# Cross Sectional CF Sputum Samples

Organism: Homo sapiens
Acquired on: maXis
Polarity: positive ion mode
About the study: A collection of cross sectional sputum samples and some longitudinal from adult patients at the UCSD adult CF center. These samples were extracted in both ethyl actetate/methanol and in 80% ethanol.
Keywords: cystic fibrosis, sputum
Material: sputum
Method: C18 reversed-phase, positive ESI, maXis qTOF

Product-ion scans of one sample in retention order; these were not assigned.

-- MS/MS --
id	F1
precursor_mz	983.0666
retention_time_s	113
Mass	norm. int.
955.401	10
926.758	10
925.010	9
924.018	9
923.098	10
923.009	27
922.249	8
922.176	8
922.007	100
920.903	12
852.759	10
779.018	9
764.515	10
630.287	13
623.870	10
620.825	11
502.776	11
465.412	11
389.867	8
323.852	9
270.870	9
267.181	10
252.129	12
195.057	12
190.988	8
176.042	10
158.002	9
79.999	19

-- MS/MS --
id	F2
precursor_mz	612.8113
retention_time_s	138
Mass	norm. int.
612.815	100
610.300	15
603.326	30
584.298	20
569.201	17
565.273	28
564.744	14
562.212	13
555.769	18
536.773	20
535.775	17
508.254	20
493.711	15
492.784	14
467.271	25
466.268	60
398.856	13
380.182	15
375.190	13
354.161	18
314.730	15
269.143	13
252.116	23
214.107	21
213.100	42
203.078	14
155.054	77
127.056	51

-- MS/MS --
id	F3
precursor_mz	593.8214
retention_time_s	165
Mass	norm. int.
540.354	26
535.783	28
526.770	26
483.324	26
459.196	24
455.324	31
415.232	24
406.730	29
397.716	34
393.227	31
384.213	31
356.198	26
337.097	22
258.129	25
258.089	34
247.110	29
242.170	29
242.129	26
230.102	39
229.134	61
229.099	100
212.116	24
169.037	24
129.070	31
118.055	58
102.021	36
101.037	22
84.006	46

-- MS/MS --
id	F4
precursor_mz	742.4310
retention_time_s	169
Mass	norm. int.
642.658	14
637.387	20
626.409	16
530.229	14
529.335	31
528.331	29
526.213	14
525.302	22
524.297	56
497.307	15
496.312	18
476.212	15
426.246	15
425.229	49
424.286	17
394.077	16
387.135	16
328.173	17
314.186	15
311.202	16
310.199	62
287.166	14
282.206	16
244.125	14
211.123	100
187.084	21
183.124	41
105.032	15

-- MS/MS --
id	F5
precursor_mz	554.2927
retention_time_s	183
Mass	norm. int.
538.300	21
518.295	19
486.264	24
474.237	28
431.731	20
431.218	19
390.207	38
389.206	49
377.179	31
376.179	34
341.182	27
293.150	18
292.149	45
280.123	34
279.120	100
267.093	23
247.124	32
244.119	51
229.104	19
220.132	21
219.131	67
195.087	31
181.091	30
129.074	19
126.021	21
120.047	41
110.040	23
86.058	42

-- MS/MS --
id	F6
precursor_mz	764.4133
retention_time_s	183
Mass	norm. int.
764.415	100
713.353	7
677.392	8
650.388	9
649.390	15
644.489	9
564.295	8
560.241	7
551.328	9
550.308	11
503.289	8
497.295	8
469.292	7
460.241	8
436.726	10
394.074	7
344.167	8
330.193	10
238.071	7
235.089	7
203.079	12
199.190	8
173.066	7
143.176	7
136.046	7
129.076	14
126.031	7
87.062	7

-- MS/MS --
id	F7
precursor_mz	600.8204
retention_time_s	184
Mass	norm. int.
597.797	12
571.824	11
563.356	12
536.277	11
528.811	13
517.268	14
503.294	18
438.235	12
411.260	12
385.239	14
382.695	12
334.176	19
333.663	12
314.190	13
288.166	17
287.160	20
286.162	100
285.140	12
283.128	13
263.125	11
259.077	12
254.141	12
253.058	12
215.117	20
211.124	38
187.122	17
116.053	11
116.037	23

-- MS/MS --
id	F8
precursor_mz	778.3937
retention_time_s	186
Mass	norm. int.
776.433	11
765.421	13
764.404	27
743.425	11
742.446	11
739.839	11
706.732	13
679.335	10
666.342	10
662.336	18
649.379	10
637.387	13
577.256	10
556.244	11
528.333	20
525.321	11
508.794	11
504.238	32
425.232	11
389.168	16
355.148	13
280.122	14
279.118	100
254.074	10
226.100	20
203.082	10
160.013	18
143.089	10

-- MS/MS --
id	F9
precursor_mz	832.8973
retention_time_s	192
Mass	norm. int.
832.891	6
780.430	9
779.423	7
640.292	6
584.308	8
583.302	35
512.194	7
504.257	6
443.231	6
413.176	7
396.137	6
386.729	5
382.188	6
357.150	6
355.149	19
351.698	6
274.075	9
230.137	18
229.135	100
229.047	6
227.090	9
226.102	9
209.089	5
204.067	7
183.159	6
169.113	6
126.026	6
84.005	6

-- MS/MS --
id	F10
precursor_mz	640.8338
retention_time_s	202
Mass	norm. int.
586.300	9
585.299	20
568.266	6
535.304	6
533.300	7
509.749	7
463.241	6
420.176	6
405.382	6
397.209	6
374.150	6
323.158	6
296.150	6
272.091	6
264.128	21
263.158	9
263.124	100
215.122	6
212.120	9
207.084	8
191.075	6
183.126	7
120.049	6
110.038	6
101.037	7
86.059	12
84.005	6
51.931	7

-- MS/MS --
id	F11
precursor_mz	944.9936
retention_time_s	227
Mass	norm. int.
944.991	100
851.383	56
841.816	59
829.375	53
779.433	50
732.354	59
680.742	54
664.358	57
603.258	68
495.196	51
452.081	54
402.697	54
378.157	48
374.885	55
367.135	53
365.982	59
340.170	57
312.237	49
298.120	49
292.086	51
283.131	47
249.092	64
230.060	50
217.102	50
204.066	59
179.062	63
138.027	78
120.047	69

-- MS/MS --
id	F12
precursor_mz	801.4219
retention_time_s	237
Mass	norm. int.
704.319	11
683.345	13
682.357	12
675.348	10
668.345	15
636.726	11
577.261	10
546.805	10
510.270	12
509.208	10
487.221	10
486.227	37
458.226	26
395.129	10
373.137	13
315.149	10
300.146	10
230.139	26
229.134	100
226.061	13
213.128	11
184.024	10
183.124	10
169.112	20
136.042	12
134.980	11
129.078	13
86.065	12

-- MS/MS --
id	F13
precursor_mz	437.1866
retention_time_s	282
Mass	norm. int.
437.185	100
435.219	10
431.813	12
417.337	9
417.122	16
391.899	13
380.154	9
374.212	8
342.046	13
341.036	8
338.218	11
337.097	10
335.169	12
276.894	9
271.089	9
240.211	10
240.122	12
219.037	11
203.017	7
200.883	15
190.935	12
187.098	8
169.017	7
161.001	14
147.033	13
134.975	4
133.041	13
110.032	14

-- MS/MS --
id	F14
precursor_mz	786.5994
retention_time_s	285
Mass	norm. int.
676.661	9
671.314	8
625.057	9
615.334	9
600.488	8
595.112	8
560.288	9
521.177	8
470.223	9
453.185	8
437.178	8
373.282	8
341.943	8
338.090	9
328.757	8
279.101	8
243.039	10
199.146	8
185.056	10
184.049	100
183.935	9
176.983	9
166.997	8
134.973	8
124.975	10
106.020	10
104.074	10
86.059	10

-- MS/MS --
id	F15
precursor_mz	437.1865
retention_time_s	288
Mass	norm. int.
437.186	100
434.755	2
389.710	2
368.321	2
315.880	2
315.012	2
304.106	3
303.107	11
301.107	2
292.984	2
290.322	2
255.039	2
247.144	2
228.050	2
169.025	2
166.009	3
161.064	2
144.039	2
139.109	2
136.072	2
136.056	4
120.058	2
119.062	2
118.895	2
108.061	2
107.053	5
100.010	2
82.036	3

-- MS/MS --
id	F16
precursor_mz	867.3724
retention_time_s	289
Mass	norm. int.
456.164	3
455.162	13
454.163	40
453.161	100
438.202	4
437.190	6

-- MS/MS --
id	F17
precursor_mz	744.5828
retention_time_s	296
Mass	norm. int.
738.396	5
685.527	7
668.299	5
590.451	7
577.151	6
535.953	6
515.235	7
479.311	6
449.927	6
437.182	17
435.335	6
396.905	6
361.251	6
350.987	6
342.116	5
320.754	5
315.139	6
250.792	6
239.128	6
213.061	6
199.095	8
199.064	6
185.053	13
184.049	100
149.009	6
119.054	8
114.099	6
110.036	7

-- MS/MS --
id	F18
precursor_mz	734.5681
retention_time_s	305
Mass	norm. int.
734.564	6
642.352	3
636.170	3
583.213	4
524.296	3
481.747	4
445.238	3
438.187	8
437.186	18
421.176	4
418.231	4
340.280	3
321.156	3
319.140	5
316.309	14
311.117	6
286.975	4
285.915	3
278.222	4
268.112	4
241.174	4
221.208	4
186.090	3
185.053	11
184.050	100
177.075	4
136.047	4
127.118	4

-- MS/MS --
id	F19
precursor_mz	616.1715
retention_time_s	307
Mass	norm. int.
616.167	100
614.179	19
559.154	9
558.167	28
557.156	35
530.238	11
526.168	9
509.202	9
508.251	11
452.909	10
444.965	10
441.203	11
437.197	16
429.951	10
374.962	10
365.260	13
335.063	9
304.987	11
286.974	14
272.278	9
245.051	11
242.927	13
184.958	9
172.021	10
166.994	11
154.985	9
125.104	14
95.038	10

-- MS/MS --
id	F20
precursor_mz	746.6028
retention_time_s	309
Mass	norm. int.
746.599	9
744.586	5
697.031	5
560.302	4
543.317	4
531.260	4
483.242	7
463.291	4
438.181	8
437.182	12
430.067	4
385.272	4
337.239	4
337.091	18
317.115	4
313.268	4
284.283	4
215.135	4
186.055	8
184.050	100
163.971	4
149.033	4
131.094	4
131.054	4
124.970	8
121.054	4
104.072	9
57.951	4

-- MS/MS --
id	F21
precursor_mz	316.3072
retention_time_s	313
Mass	norm. int.
316.306	89
314.279	12
301.884	18
299.299	25
298.291	25
297.283	48
296.281	100
296.174	13
254.255	15
236.216	22
216.991	13
213.090	13
211.055	14
190.941	13
184.072	13
157.997	14
149.035	30
118.051	12
106.055	13
106.004	14
104.998	19
102.056	14
100.044	25
92.908	19
88.036	15
86.021	12
82.023	14
80.006	12

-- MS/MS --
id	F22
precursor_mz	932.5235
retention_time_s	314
Mass	norm. int.
521.323	4
520.326	6
519.387	4
519.318	31
518.316	100
496.332	4
460.244	5
459.240	15
437.191	8
313.261	3
96.885	3

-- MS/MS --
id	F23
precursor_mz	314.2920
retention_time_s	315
Mass	norm. int.
312.181	9
298.308	13
297.288	29
296.277	100
269.174	9
268.287	13
268.219	11
255.271	15
252.164	10
247.082	14
236.219	16
230.066	12
227.156	9
225.221	9
214.075	13
203.864	14
187.095	25
184.088	11
149.035	26
145.074	11
117.036	12
105.030	9
104.998	35
101.043	11
100.041	39
98.033	12
88.041	11
86.020	10

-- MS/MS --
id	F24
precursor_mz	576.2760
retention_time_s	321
Mass	norm. int.
552.308	11
537.100	12
520.311	13
518.318	11
485.266	11
478.241	13
462.256	14
460.331	10
460.244	22
459.244	100
435.203	14
416.213	10
389.288	18
333.141	10
316.255	11
313.256	15
257.933	13
235.151	17
212.873	17
191.161	11
187.117	10
184.054	14
160.844	13
146.954	25
105.019	10
104.092	13
104.074	12
89.022	12

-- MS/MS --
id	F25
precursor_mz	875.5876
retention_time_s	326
Mass	norm. int.
801.515	8
645.267	7
547.279	9
545.401	9
545.337	18
544.330	30
524.377	8
519.332	8
518.319	10
487.256	11
485.249	12
477.780	8
440.288	11
439.294	40
438.288	100
420.280	15
364.252	9
331.372	7
322.226	7
322.165	8
284.276	13
280.145	8
266.270	22
184.050	25
184.016	8
150.128	7
104.074	17
84.011	7

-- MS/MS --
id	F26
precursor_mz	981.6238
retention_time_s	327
Mass	norm. int.
922.016	4
821.505	4
793.566	5
724.477	5
618.336	4
602.233	4
585.462	4
548.393	4
547.271	5
546.331	10
546.268	6
545.332	26
545.192	4
544.331	100
523.357	5
522.353	7
519.305	4
496.350	5
496.314	4
487.271	4
486.255	10
485.507	4
485.256	15
483.363	7
481.991	4
415.195	4
184.050	5
104.072	7

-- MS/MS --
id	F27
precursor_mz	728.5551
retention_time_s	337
Mass	norm. int.
555.260	19
483.241	15
462.291	15
392.283	17
390.269	36
371.162	12
364.249	20
343.216	14
340.293	13
339.278	91
337.258	49
308.288	15
305.264	38
288.249	14
196.146	15
184.080	13
184.050	100
180.083	12
175.123	12
161.102	15
149.100	14
135.087	15
125.097	14
124.977	17
120.931	13
99.040	12
95.013	17
93.032	14

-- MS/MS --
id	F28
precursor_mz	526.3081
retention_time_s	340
Mass	norm. int.
523.594	32
522.617	9
461.287	9
388.326	8
354.286	14
343.286	8
342.296	15
341.292	100
340.280	9
339.282	29
338.946	11
303.276	8
285.267	9
247.232	9
185.967	8
184.049	8
173.000	8
167.955	15
160.933	8
133.055	9
124.908	8
123.085	8
111.086	8
109.083	12
107.055	9
106.016	8
103.040	15
95.049	13

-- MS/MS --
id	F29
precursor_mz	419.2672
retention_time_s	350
Mass	norm. int.
419.269	100
377.041	8
357.212	6
333.154	6
304.103	6
301.222	10
298.124	7
294.118	8
293.174	7
293.128	10
290.292	6
280.868	9
273.168	7
271.181	6
210.795	7
210.204	8
187.130	7
175.004	7
174.025	6
166.068	7
155.047	8
149.104	6
147.088	9
140.084	9
134.085	8
131.058	9
124.090	10
107.931	7

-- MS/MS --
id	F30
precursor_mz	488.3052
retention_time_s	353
Mass	norm. int.
479.468	6
475.337	6
472.406	5
447.347	6
447.271	9
446.266	24
445.360	7
445.260	100
427.251	10
365.296	11
270.876	6
242.191	5
226.234	6
226.106	5
219.161	16
209.116	6
203.136	5
194.982	14
177.971	13
176.999	8
176.969	55
163.984	7
145.968	12
138.058	6
133.896	7
125.000	6
120.932	7
46.978	8

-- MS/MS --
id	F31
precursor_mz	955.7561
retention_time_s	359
Mass	norm. int.
955.756	100
898.761	8
808.578	14
806.576	11
796.614	8
794.649	8
782.554	21
758.571	8
750.499	7
735.754	8
599.484	8
572.382	7
492.333	17
474.337	17
467.330	11
466.323	24
430.266	8
428.355	11
425.241	8
364.285	8
338.332	7
296.181	8
286.965	8
264.252	7
245.201	10
223.994	8
184.048	16
176.093	7

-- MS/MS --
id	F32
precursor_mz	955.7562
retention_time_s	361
Mass	norm. int.
955.756	100
814.553	14
810.584	14
809.649	14
808.612	14
808.572	24
808.511	13
796.768	15
794.616	18
782.584	12
782.479	13
768.570	14
766.581	12
685.445	13
666.508	13
657.518	13
657.488	16
601.497	15
600.507	19
492.330	14
488.280	13
466.323	12
366.140	14
184.048	31
165.140	18
156.203	14
133.033	13
107.051	15

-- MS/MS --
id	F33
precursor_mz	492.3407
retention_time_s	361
Mass	norm. int.
472.425	14
452.365	21
418.303	18
387.078	19
363.159	13
338.330	31
321.317	26
320.318	100
300.974	15
287.042	14
278.289	13
265.048	14
242.262	17
226.237	24
219.147	13
206.105	13
198.025	16
183.035	17
176.074	17
142.000	17
139.095	16
112.077	18
98.950	16
95.048	32
93.035	13
85.042	13
83.051	16
81.030	15

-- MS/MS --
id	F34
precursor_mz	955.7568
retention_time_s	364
Mass	norm. int.
955.757	100
880.736	20
880.203	9
879.749	10
809.585	11
808.590	9
792.599	9
783.552	11
782.548	10
773.496	9
768.586	10
725.553	21
666.482	8
646.501	9
617.511	10
601.556	9
599.495	9
535.295	14
448.319	8
427.285	9
341.264	9
318.090	8
290.095	12
283.269	8
264.268	8
262.210	8
256.973	11
184.048	16

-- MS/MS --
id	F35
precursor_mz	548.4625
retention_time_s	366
Mass	norm. int.
548.466	91
546.498	9
504.539	9
462.278	9
342.341	10
309.280	8
291.176	9
289.283	7
288.270	9
271.315	13
271.264	23
270.310	8
270.262	100
269.239	8
259.167	8
221.163	8
219.153	84
219.058	9
205.107	8
170.920	8
162.207	7
119.056	11
112.048	7
110.065	13
105.075	9
89.046	10
88.037	16
87.007	17

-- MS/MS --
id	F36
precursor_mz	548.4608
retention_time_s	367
Mass	norm. int.
548.461	81
502.089	4
492.407	4
376.365	5
305.192	6
299.131	4
294.302	4
288.274	6
277.149	4
271.266	31
270.263	100
259.153	5
255.207	4
238.228	5
221.188	4
220.154	9
219.154	61
203.116	4
183.016	5
162.125	4
141.041	4
121.065	5
103.060	4
95.050	4
91.022	5
88.038	5
87.005	7
46.013	5

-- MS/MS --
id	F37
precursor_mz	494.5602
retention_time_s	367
Mass	norm. int.
494.561	100
474.315	4
430.133	4
415.305	3
393.172	3
380.325	4
357.953	3
341.289	4
321.324	6
320.348	3
320.318	7
319.744	3
270.307	5
243.309	4
236.222	3
229.138	3
215.127	3
213.120	4
200.092	5
190.074	4
184.054	4
154.980	3
149.068	3
140.079	3
140.037	4
110.065	3
109.062	4
85.062	4

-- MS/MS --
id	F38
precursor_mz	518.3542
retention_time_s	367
Mass	norm. int.
477.663	33
444.308	30
433.053	30
401.246	30
382.321	35
365.363	33
364.341	45
347.339	100
346.335	71
337.097	32
310.242	35
278.294	37
270.305	42
268.245	36
264.255	35
234.210	34
224.053	32
211.850	30
202.957	42
198.033	35
184.054	59
169.005	33
145.074	31
141.994	30
123.086	39
119.056	39
110.074	42
104.074	37

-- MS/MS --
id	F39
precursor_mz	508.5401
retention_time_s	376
Mass	norm. int.
508.540	100
506.515	5
469.375	7
452.183	5
413.076	5
400.136	5
354.995	6
352.278	6
342.058	7
341.299	6
340.339	5
336.229	5
335.253	5
284.280	8
270.298	7
265.252	5
257.247	5
256.246	12
254.282	5
251.142	6
218.749	6
213.009	5
190.214	7
152.113	7
148.997	6
104.080	6
102.007	6
81.052	7

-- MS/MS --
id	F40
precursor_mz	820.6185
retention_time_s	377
Mass	norm. int.
820.622	13
818.602	14
817.560	4
816.641	4
816.582	10
764.560	4
763.551	5
762.559	9
761.553	7
760.594	4
760.539	8
759.527	13
758.521	5
757.522	6
638.541	5
635.525	5
614.553	5
613.539	6
360.323	5
184.050	100
171.136	5
164.966	6
162.927	5
147.088	4
146.954	18
127.123	4
97.066	4
95.054	4

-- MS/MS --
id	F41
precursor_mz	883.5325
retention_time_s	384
Mass	norm. int.
880.709	13
879.703	7
879.566	8
820.616	7
782.549	7
756.545	7
659.317	8
603.532	8
574.447	7
569.229	7
566.291	7
555.301	7
555.254	19
554.252	33
553.253	100
540.908	7
466.528	8
415.050	7
365.230	7
354.389	7
305.161	8
282.997	7
246.066	7
218.109	7
217.123	7
209.919	7
184.050	87
86.061	8

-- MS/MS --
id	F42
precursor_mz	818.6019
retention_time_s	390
Mass	norm. int.
818.601	25
816.590	14
764.467	5
762.537	9
761.545	12
760.524	11
759.516	26
758.510	10
757.515	26
635.528	10
615.559	10
613.563	5
611.544	8
481.220	6
466.532	7
289.283	5
221.117	5
201.140	6
186.088	6
186.054	6
185.056	10
184.102	6
184.050	100
147.960	7
146.954	15
146.073	5
111.086	6
86.056	8

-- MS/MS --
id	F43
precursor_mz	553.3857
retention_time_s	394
Mass	norm. int.
553.388	22
551.627	72
550.625	100
550.461	15
463.228	13
421.185	14
371.104	16
356.055	13
355.059	29
314.177	27
313.166	67
303.015	14
299.040	27
298.328	23
296.342	14
285.992	13
269.148	18
266.980	13
263.183	19
250.242	17
246.142	13
224.101	14
223.051	28
166.089	18
146.142	15
140.119	14
139.910	20
130.068	16

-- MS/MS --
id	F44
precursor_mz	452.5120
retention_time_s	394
Mass	norm. int.
452.513	100
450.502	8
436.478	6
432.024	12
310.316	7
288.121	9
286.813	10
285.045	9
282.299	6
258.266	7
256.314	11
239.223	8
230.887	7
228.248	8
228.226	11
228.199	6
210.138	7
187.016	14
178.050	7
156.149	7
154.986	9
144.080	8
137.107	7
137.065	7
121.070	8
119.050	7
109.068	6
89.022	8

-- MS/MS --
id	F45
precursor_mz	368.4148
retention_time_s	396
Mass	norm. int.
368.415	100
324.312	13
312.280	12
255.262	12
251.064	11
229.090	10
222.115	14
186.123	13
185.080	12
175.128	15
173.103	12
162.115	11
162.032	10
161.112	14
147.087	16
135.086	11
133.850	10
133.074	16
127.004	14
125.064	15
123.051	11
119.055	16
111.010	11
109.067	17
107.052	14
105.035	13
96.059	11
91.013	13

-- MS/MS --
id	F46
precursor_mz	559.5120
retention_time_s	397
Mass	norm. int.
559.516	100
557.531	6
556.264	7
551.338	7
542.268	9
538.880	8
469.367	8
447.372	7
446.166	8
444.379	11
442.985	6
428.289	6
427.294	8
395.213	7
383.383	9
377.226	6
358.047	7
356.075	6
337.097	6
301.183	9
282.303	9
223.114	8
223.083	6
173.100	7
166.058	10
145.142	7
145.075	8
122.014	7

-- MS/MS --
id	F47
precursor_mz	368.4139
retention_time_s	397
Mass	norm. int.
368.411	100
352.296	10
324.309	10
280.282	11
249.133	10
230.175	11
215.160	23
212.218	17
212.154	12
194.177	10
176.119	14
175.089	14
173.132	15
171.035	13
169.082	14
161.106	26
161.072	12
152.120	10
149.106	11
147.084	9
145.076	10
133.067	13
121.065	16
119.052	14
117.993	13
109.070	10
97.067	15
95.049	13

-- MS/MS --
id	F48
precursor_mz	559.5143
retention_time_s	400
Mass	norm. int.
559.509	100
557.495	11
550.521	12
529.704	14
526.424	11
516.514	11
483.246	15
472.244	12
422.446	14
364.360	11
357.051	11
356.052	11
337.104	13
331.210	13
302.199	10
301.200	10
291.299	11
290.339	12
287.164	12
278.166	12
263.138	11
240.079	11
236.131	14
168.006	11
162.027	11
136.054	13
134.062	13
121.069	11

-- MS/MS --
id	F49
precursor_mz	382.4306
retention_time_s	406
Mass	norm. int.
382.430	100
325.321	5
325.202	6
324.315	5
318.866	5
306.273	4
283.269	4
270.294	5
270.261	5
254.113	7
252.243	5
243.263	6
242.271	5
215.229	5
214.233	10
213.146	5
212.102	6
200.143	6
189.986	5
186.231	6
186.200	5
182.001	6
158.163	10
142.058	7
121.071	5
119.015	5
114.072	8
100.044	5

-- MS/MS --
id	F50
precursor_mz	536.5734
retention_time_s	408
Mass	norm. int.
536.575	100
520.585	14
492.581	6
492.539	13
477.525	6
451.507	6
431.776	7
424.434	7
397.358	7
394.719	7
366.991	7
364.345	7
345.331	7
299.294	17
286.003	9
284.281	10
283.270	21
282.265	55
271.302	7
266.260	6
262.232	10
253.068	8
243.266	8
227.010	8
121.078	7
113.063	9
112.054	11
102.057	7

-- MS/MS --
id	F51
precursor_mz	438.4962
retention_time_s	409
Mass	norm. int.
438.495	100
414.322	4
387.337	3
372.327	4
369.903	3
342.304	4
336.806	3
336.353	3
323.227	3
318.849	3
316.118	3
315.726	3
266.270	3
264.097	4
243.271	3
242.272	4
241.227	4
214.233	9
213.073	3
186.196	4
180.968	3
175.007	4
174.881	3
171.175	5
168.119	4
154.986	5
107.063	3
85.064	8
